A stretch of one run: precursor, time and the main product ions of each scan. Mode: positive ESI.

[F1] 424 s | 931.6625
mass/charge|Relative
155.015|5
179.106|3
184.078|10
221.123|3
294.318|16
295.325|8
312.331|15
337.278|3
392.299|7
417.085|3
423.291|3
448.321|11
449.334|3
466.284|3
466.337|100
467.337|25
467.394|4
468.342|8

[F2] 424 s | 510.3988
mass/charge|Relative
104.108|100
125.002|40
137.100|11
184.076|76
185.078|17
263.120|11
298.992|12
331.966|11
339.285|14
342.093|12
357.229|18
367.319|16
368.325|14
445.281|18
449.246|13
507.337|33
508.342|26
510.396|41

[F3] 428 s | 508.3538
mass/charge|Relative
104.103|59
107.134|12
124.997|26
155.002|14
162.071|11
166.056|35
181.019|38
184.066|100
203.009|10
226.929|10
229.065|10
240.092|31
337.154|10
367.295|14
369.287|36
392.274|11
419.155|10
508.354|90

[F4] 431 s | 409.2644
mass/charge|Relative
110.975|5
112.998|100
114.967|4
124.999|16
134.066|5
137.001|7
140.068|4
152.990|4
156.992|5
163.013|8
165.175|4
169.023|89
184.071|28
264.264|20
321.206|7
337.202|4
339.209|9
360.315|6

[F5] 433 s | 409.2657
mass/charge|Relative
84.008|7
99.866|6
112.999|100
125.000|16
137.005|8
163.013|8
169.023|92
175.128|7
183.033|8
184.070|25
186.078|7
264.262|18
265.272|9
270.106|6
321.207|6
331.200|13
336.207|7
339.213|20

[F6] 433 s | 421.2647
mass/charge|Relative
112.998|47
124.998|23
135.116|16
136.998|18
155.008|29
168.154|11
169.025|100
183.039|14
247.235|17
265.251|14
295.189|12
321.206|30
323.218|17
331.210|11
334.159|11
339.215|29
419.267|35
419.302|22

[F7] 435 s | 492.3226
mass/charge|Relative
98.979|7
137.997|6
155.000|11
169.020|6
169.115|6
236.224|8
269.929|6
307.040|6
320.317|100
321.324|29
334.982|6
338.206|10
338.328|49
339.334|13
357.951|6
418.297|8
474.312|17
492.324|24

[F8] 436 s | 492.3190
mass/charge|Relative
70.969|5
98.094|8
124.993|5
151.947|5
155.005|11
165.157|9
229.944|5
258.094|5
320.315|100
321.318|29
338.325|25
339.206|6
339.329|10
368.826|12
418.284|6
419.288|9
474.306|11
492.321|20

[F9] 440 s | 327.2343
mass/charge|Relative
91.056|9
107.090|14
115.965|11
133.073|11
170.916|9
173.139|10
189.117|11
199.111|11
212.124|10
215.895|11
217.039|11
219.214|12
233.927|14
265.272|10
289.124|9
297.118|9
310.312|9
327.231|100

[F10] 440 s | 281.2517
mass/charge|Relative
91.058|9
95.090|9
105.072|9
109.106|10
118.926|8
119.152|10
121.030|9
125.100|13
126.970|8
129.073|10
149.026|100
150.030|31
156.890|14
174.901|9
208.130|8
228.872|8
258.839|10
265.055|8

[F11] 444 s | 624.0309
mass/charge|Relative
184.073|9
331.955|3
393.969|4
413.975|3
455.987|4
475.992|4
477.989|7
540.006|13
558.015|5
622.029|100
624.032|3

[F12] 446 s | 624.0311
mass/charge|Relative
184.074|9
393.970|4
415.972|4
455.986|3
475.995|3
477.988|6
540.006|12
558.016|5
622.029|100
624.032|2

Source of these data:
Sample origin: Homo sapiens
Instrument: maXis
Material: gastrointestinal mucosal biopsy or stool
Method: organic extract, maXis
Project: Human dataset
